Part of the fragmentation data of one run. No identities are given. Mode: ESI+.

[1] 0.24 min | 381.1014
+++ (30-100%): m/z 346.083, 342.899, 342.766, 333.838, 322.990, 320.995, 318.868, 298.991, 276.999, 275.936, 252.947, 251.891, 244.869, 203.013, 175.929, 140.043, 114.870, 106.936

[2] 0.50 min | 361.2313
+++ (30-100%): m/z 343.198, 250.086, 242.153, 230.115, 229.125, 228.128, 213.146, 194.108, 186.088, 184.079, 166.093, 164.080, 163.077, 162.098, 156.082, 131.049, 120.124, 120.069

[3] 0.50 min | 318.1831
+++ (30-100%): m/z 299.096, 296.767, 274.100, 261.115, 254.149, 248.128, 229.022, 213.165, 201.116, 198.107, 190.056, 188.144, 171.149, 161.091, 160.140, 150.064, 129.023, 112.989

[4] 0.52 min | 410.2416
+++ (30-100%): m/z 206.139
++ (5-30%): m/z 372.044, 365.151, 331.156, 317.101, 314.332, 292.130, 268.075, 228.121, 189.131, 188.133, 188.073, 172.948, 170.119, 166.082, 102.054, 86.002, 77.947

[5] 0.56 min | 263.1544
+++ (30-100%): m/z 261.138, 244.140, 243.136, 198.134, 197.132, 132.103
++ (5-30%): m/z 261.035, 259.997, 245.093, 243.194, 231.141, 206.145, 199.047, 184.855, 149.132, 134.108, 132.977, 114.056

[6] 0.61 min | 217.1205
+++ (30-100%): m/z 201.118, 200.109, 199.105, 199.080, 198.115, 183.098, 177.004, 173.130, 167.037, 166.919, 157.100, 157.080, 148.059, 133.924, 132.096, 116.075, 101.109
++ (5-30%): m/z 125.101

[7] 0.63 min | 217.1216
+++ (30-100%): m/z 215.153, 215.103, 201.124, 196.012, 195.016, 183.099, 182.084, 178.017, 173.128, 173.084, 152.974, 132.104, 116.073
++ (5-30%): m/z 199.134

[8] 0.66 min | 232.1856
+++ (30-100%): m/z 230.214, 230.159, 230.135, 229.155, 216.094, 215.136, 213.163, 207.969, 189.070, 162.118, 155.987, 147.107, 143.948, 132.133, 132.105, 118.076, 115.960, 105.906

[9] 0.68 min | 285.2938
+++ (30-100%): m/z 267.205, 265.257, 257.251, 229.218, 228.120, 227.834, 226.188, 226.062, 205.092, 168.153, 163.163, 163.069, 154.061, 149.134, 145.120, 139.104, 109.104, 76.080

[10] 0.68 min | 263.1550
+++ (30-100%): m/z 244.139, 243.134, 219.085, 197.128, 188.079, 132.102
++ (5-30%): m/z 261.147, 246.138, 244.166, 226.131, 220.939, 219.053, 215.141, 203.187, 198.123, 118.067, 116.930, 114.059

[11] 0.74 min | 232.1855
+++ (30-100%): m/z 230.201, 230.153, 230.119, 230.029, 227.072, 216.091, 214.987, 213.158, 211.253, 190.960, 189.130, 187.142, 185.180, 185.162, 183.109, 151.080, 133.061, 132.103

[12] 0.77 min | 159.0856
+++ (30-100%): m/z 157.112, 157.086, 152.043, 149.073, 147.989, 143.073, 141.087, 138.050, 127.169, 117.937, 112.031
++ (5-30%): m/z 125.095, 116.105

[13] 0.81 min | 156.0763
+++ (30-100%): m/z 146.059, 141.094, 139.003, 138.087, 133.052, 123.038, 122.011, 116.982, 113.087, 111.052, 110.073, 105.029, 93.035, 88.018

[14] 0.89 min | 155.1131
+++ (30-100%): m/z 139.078, 137.028, 119.014, 115.962, 114.056, 113.028, 112.027, 110.079

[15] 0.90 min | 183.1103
+++ (30-100%): m/z 165.058, 155.068, 141.958, 119.952, 109.868, 98.960
++ (5-30%): m/z 181.073, 181.038, 165.088, 146.873, 142.963, 136.997, 133.032, 125.987, 97.966
+ (0-5%): m/z 150.016

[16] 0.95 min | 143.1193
+++ (30-100%): m/z 141.092, 128.064, 125.128, 125.100, 118.074, 114.970, 100.077
++ (5-30%): m/z 125.162

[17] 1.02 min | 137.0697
+++ (30-100%): m/z 123.051, 121.088, 121.037, 111.041, 99.930, 91.019

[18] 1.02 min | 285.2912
+++ (30-100%): m/z 283.150, 283.129, 273.113, 267.066, 247.098, 241.029, 235.201, 225.213, 223.113, 223.093, 207.203, 195.171, 195.005, 179.782, 177.993, 159.089, 156.039, 155.066

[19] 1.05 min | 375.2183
+++ (30-100%): m/z 321.204, 265.127, 261.147, 260.880, 244.101, 230.969, 201.124, 188.023, 157.117, 147.078
++ (5-30%): m/z 373.300, 373.227, 373.135, 359.194, 314.156, 283.266, 212.090, 118.091

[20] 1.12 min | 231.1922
+++ (30-100%): m/z 229.161, 229.118, 203.133, 199.129, 198.085, 193.078, 191.874, 186.170, 183.111, 172.090, 171.014, 165.959, 157.110, 140.971, 132.100, 128.956, 118.089, 116.075

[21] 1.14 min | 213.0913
+++ (30-100%): m/z 211.103, 195.120, 194.163, 192.998, 179.001, 174.985, 155.150, 154.047, 151.097, 149.056, 142.980, 125.982, 125.097, 123.084, 109.066, 105.037, 95.048
++ (5-30%): m/z 141.052

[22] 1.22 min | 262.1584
+++ (30-100%): m/z 257.050, 245.084, 244.123, 243.129, 239.007, 234.088, 222.082, 215.135, 213.164, 198.119, 166.079, 153.050, 132.099, 130.049, 105.049, 81.927
++ (5-30%): m/z 259.135

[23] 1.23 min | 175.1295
+++ (30-100%): m/z 159.964, 159.071, 158.122, 156.965, 156.034, 155.116, 136.079, 130.997, 114.095, 91.106
++ (5-30%): m/z 173.076, 158.958, 155.034, 148.101, 141.094, 115.036, 107.980, 99.990

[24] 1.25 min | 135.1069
+++ (30-100%): m/z 135.103, 122.038

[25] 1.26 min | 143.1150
+++ (30-100%): m/z 125.097, 107.086, 100.957
++ (5-30%): m/z 127.106, 98.093

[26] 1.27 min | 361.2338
+++ (30-100%): m/z 359.217, 344.185, 321.201, 318.201, 303.112, 282.246, 260.164, 253.021, 231.114, 230.113, 205.099, 197.125, 196.082, 185.088, 167.068, 159.087, 154.049, 151.038

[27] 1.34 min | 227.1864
+++ (30-100%): m/z 225.115, 218.923, 212.136, 210.046, 209.119, 199.010, 191.090, 185.991, 183.112, 159.964, 158.019, 154.974, 141.959, 131.001, 125.973, 117.070, 114.095, 113.973

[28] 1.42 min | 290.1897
+++ (30-100%): m/z 288.180, 273.215, 273.073, 245.073, 243.020, 230.116, 228.119, 224.205, 205.100, 179.182, 173.131, 160.137, 143.945, 132.147, 131.006, 124.006, 123.044, 93.879

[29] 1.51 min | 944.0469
+++ (30-100%): m/z 880.945, 849.993, 840.066, 804.984, 799.922, 785.154, 778.077, 750.394, 743.302, 719.103, 687.925, 532.904, 443.662, 371.154, 365.106, 259.109, 225.099, 183.106

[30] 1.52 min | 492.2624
+++ (30-100%): m/z 477.226, 474.199, 472.101, 451.421, 446.244, 430.970, 381.197, 380.017, 342.176, 327.040, 279.168, 266.130, 263.142, 253.116, 245.050, 228.138, 218.085, 166.087

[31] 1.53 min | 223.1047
+++ (30-100%): m/z 221.072, 221.049, 219.018, 212.209, 206.082, 189.139, 181.928, 168.900, 165.985, 165.055, 162.133, 149.010, 143.113, 143.097, 131.841, 131.088, 130.999, 128.950

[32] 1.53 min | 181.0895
+++ (30-100%): m/z 171.105, 165.093, 147.109, 147.001, 141.960, 129.120, 97.970
++ (5-30%): m/z 141.978, 140.969, 137.060, 91.078

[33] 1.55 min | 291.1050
+++ (30-100%): m/z 160.134
++ (5-30%): m/z 274.233, 273.216, 273.084, 246.126, 245.079, 242.081, 221.111, 204.050, 198.051, 188.073, 165.054, 147.011, 139.039, 137.081, 129.102, 122.950, 116.105

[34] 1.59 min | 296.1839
+++ (30-100%): m/z 294.249, 277.183, 277.115, 273.781, 257.244, 256.266, 255.222, 239.238, 230.065, 216.890, 193.085, 186.088, 183.101, 177.092, 161.133, 160.132, 142.122, 141.902

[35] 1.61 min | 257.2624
+++ (30-100%): m/z 239.145, 237.115, 231.053, 221.220, 199.094, 197.097, 168.143, 156.101, 149.103, 112.077
++ (5-30%): m/z 255.079, 239.197, 157.177, 143.037, 125.095

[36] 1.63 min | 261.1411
+++ (30-100%): m/z 261.143
++ (5-30%): m/z 245.091, 242.214, 226.140, 219.976, 219.068, 218.976, 216.112, 205.106, 198.116, 168.024, 159.182, 153.058, 142.061, 132.104, 130.053, 98.100, 87.883

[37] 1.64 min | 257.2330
+++ (30-100%): m/z 239.150, 238.229, 237.232, 219.209, 217.997, 215.200, 200.092, 199.092, 196.966, 156.004, 145.048, 137.035, 136.114, 130.094, 115.034, 112.027, 98.976
++ (5-30%): m/z 167.993

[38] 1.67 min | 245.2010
+++ (30-100%): m/z 243.122, 227.111, 216.144, 213.132, 210.990, 207.146, 200.915, 195.110, 193.059, 188.928, 181.057, 180.009, 179.076, 158.129, 155.071, 153.082, 92.987, 77.039

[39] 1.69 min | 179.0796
+++ (30-100%): m/z 163.047, 163.019, 161.111, 143.106, 136.074, 133.000, 98.065
++ (5-30%): m/z 94.885

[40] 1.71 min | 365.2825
+++ (30-100%): m/z 363.211, 356.983, 345.142, 303.081, 297.161, 277.090, 273.070, 264.014, 255.155, 245.131, 244.991, 232.159, 225.112, 223.098, 211.042, 176.089, 167.074, 144.000

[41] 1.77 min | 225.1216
+++ (30-100%): m/z 223.097, 223.029, 197.150, 182.979, 181.127, 164.961, 160.899, 137.097, 112.953, 97.970, 83.069
++ (5-30%): m/z 198.999, 126.978, 125.973

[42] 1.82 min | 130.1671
+++ (30-100%): m/z 113.964

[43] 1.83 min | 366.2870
+++ (30-100%): m/z 355.140, 333.129, 232.157, 201.858, 170.058, 160.193, 160.133, 131.073
++ (5-30%): m/z 364.304, 359.224, 348.321, 347.308, 324.167, 237.155, 234.911, 211.054, 199.010, 161.129

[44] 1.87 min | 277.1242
+++ (30-100%): m/z 207.100, 205.099, 188.066, 185.072, 146.059, 100.077
++ (5-30%): m/z 258.245, 258.174, 235.100, 229.025, 226.170, 219.147, 210.901, 207.129, 190.081, 160.090, 149.095, 93.995

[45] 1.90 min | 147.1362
+++ (30-100%): m/z 130.085, 130.049, 129.120, 128.991, 124.117, 124.091, 120.110, 115.029, 111.106, 110.978
++ (5-30%): m/z 138.132

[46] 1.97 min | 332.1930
+++ (30-100%): m/z 329.871, 318.162, 316.127, 309.164, 295.096, 280.223, 244.126, 225.993, 215.105, 211.083, 205.078, 191.109, 168.083, 167.079, 145.106, 137.064, 130.099, 93.073

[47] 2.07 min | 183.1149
+++ (30-100%): m/z 181.124, 181.052, 168.068, 165.089, 161.053, 155.107, 153.137, 148.040, 143.955, 141.999, 141.959, 139.964, 139.041, 137.095, 127.077, 97.974, 96.886, 95.083

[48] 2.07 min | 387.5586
+++ (30-100%): m/z 371.228, 304.159
++ (5-30%): m/z 384.889, 381.864, 381.220, 371.280, 364.741, 351.216, 299.151, 262.190, 225.168, 195.080, 193.059, 157.106, 149.025, 143.047, 121.044, 102.056

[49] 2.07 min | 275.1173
+++ (30-100%): m/z 258.079, 256.263, 251.112, 231.135, 216.085, 205.100, 202.086, 161.129, 160.092, 159.083, 158.969, 156.086, 147.049, 143.116, 137.058, 132.049, 115.051, 111.081

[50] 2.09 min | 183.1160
+++ (30-100%): m/z 181.085, 181.049, 173.063, 172.062, 165.091, 161.040, 155.071, 155.036, 153.050, 137.090, 135.052, 127.039, 125.061, 124.084, 118.078, 114.022, 110.037, 95.087

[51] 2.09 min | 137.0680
+++ (30-100%): m/z 122.035, 121.092, 121.039

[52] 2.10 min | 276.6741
+++ (30-100%): m/z 268.062, 257.175, 256.094, 244.098, 231.111, 205.092, 202.085, 197.120, 194.055, 191.095, 188.135, 186.080, 177.068, 159.089, 139.041, 136.072, 119.047, 115.960

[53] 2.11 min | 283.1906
+++ (30-100%): m/z 281.146, 262.148, 244.070, 226.134, 223.130, 223.093, 223.065, 221.119, 212.105, 211.138, 211.097, 197.100, 192.995, 185.063, 179.001, 156.078, 146.071, 133.089

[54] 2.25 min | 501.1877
+++ (30-100%): m/z 486.797, 477.190, 419.727, 406.116, 404.126, 399.876, 398.902, 396.905, 271.100, 266.188, 257.101, 243.147, 229.124, 228.074, 185.085, 153.058, 137.058, 127.041

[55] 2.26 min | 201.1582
+++ (30-100%): m/z 199.128, 199.060, 186.083, 185.066, 183.138, 183.108, 181.089, 172.990, 169.083, 169.042, 156.103, 141.097, 140.044, 133.098, 123.084, 117.068, 112.090, 98.059

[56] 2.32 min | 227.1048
+++ (30-100%): m/z 225.117, 209.083, 195.062, 182.140, 181.088, 175.148, 163.033, 155.989, 155.077, 153.091, 151.111, 151.087, 130.990, 123.118, 111.081, 109.104, 109.066, 91.894

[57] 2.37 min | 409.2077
+++ (30-100%): m/z 407.194, 406.855, 406.728, 402.455, 402.192, 368.265, 366.156, 297.244, 278.168, 245.069, 244.294, 212.137, 186.143, 184.069, 180.081, 174.057, 166.087, 140.068

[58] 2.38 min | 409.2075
+++ (30-100%): m/z 407.678, 407.206, 407.166, 406.461, 398.330, 390.123, 366.114, 354.204, 328.680, 282.188, 268.080, 265.118, 231.056, 227.102, 219.076, 198.054, 136.076, 124.084

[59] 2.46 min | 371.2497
+++ (30-100%): m/z 369.190, 369.135, 359.711, 355.208, 355.132, 352.142, 326.123, 316.148, 257.110, 244.082, 227.179, 202.127, 200.058, 177.113, 170.975, 159.079, 133.086, 130.069

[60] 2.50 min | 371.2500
+++ (30-100%): m/z 354.083, 340.081, 311.151, 299.151, 299.124, 283.177, 275.159, 239.147, 225.127, 213.162, 198.130, 185.173, 177.113, 169.091, 142.025, 133.087, 129.109
++ (5-30%): m/z 149.056

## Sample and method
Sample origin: Homo sapiens
Acquired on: maXis
Preparation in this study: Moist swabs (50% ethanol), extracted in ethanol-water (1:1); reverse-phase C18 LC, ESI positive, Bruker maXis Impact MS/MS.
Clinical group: healthy
Extract: ethanol-water (1:1)
Method: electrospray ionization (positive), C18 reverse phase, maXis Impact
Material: skin swab
Title: 3D molecular analysis of skin surface -man -Woman. MS/MS Data
